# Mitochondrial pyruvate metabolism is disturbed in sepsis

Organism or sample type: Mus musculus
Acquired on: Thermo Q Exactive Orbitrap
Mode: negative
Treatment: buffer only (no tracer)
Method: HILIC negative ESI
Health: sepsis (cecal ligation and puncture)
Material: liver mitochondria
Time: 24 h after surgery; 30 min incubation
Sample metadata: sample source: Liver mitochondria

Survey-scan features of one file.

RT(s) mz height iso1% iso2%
1073 147.030 1.2e6 - -
1074 303.191 4.3e5 - -
1076 157.050 1.4e6 - -
1076 128.108 7.1e5 - -
1078 205.035 5.5e5 - -
1086 130.944 1.2e7 - -
1086 147.030 1.2e6 - -
1091 130.944 1.2e7 - -
1091 243.170 4.5e6 13 -
1091 147.030 1.2e6 - -
1093 184.061 8.3e5 - -
1101 147.030 1.1e6 - -
1102 130.944 1.1e7 - -
1102 143.071 2.5e6 8 -
1102 137.024 1.2e6 - -
1102 147.020 7.8e5 - -
1103 195.150 5.6e5 - -
1110 130.944 1.1e7 - -
1110 147.030 1.2e6 - -
1115 426.020 5.5e5 - -
1116 154.051 9.5e5 - -
1117 130.944 1.1e7 - -
1117 147.030 1.1e6 - -
1119 230.139 6.6e5 - -
1120 130.944 1.2e7 - -
1120 186.113 3.7e6 - -
1120 147.030 1.3e6 - -
1120 228.087 5.3e5 - -
1120 231.087 4.9e5 - -
1121 186.973 6.3e5 - -
1124 113.022 1.1e6 - -
1126 147.030 1.2e6 - -
1129 99.006 4.9e5 - -
1132 130.944 1.2e7 - -
1133 155.002 5.7e6 - -
1133 147.030 1.2e6 - -
1134 212.092 1.0e6 13 -
1134 131.046 4.7e5 - -
1139 130.944 1.2e7 - -
1142 225.160 4.2e5 - -
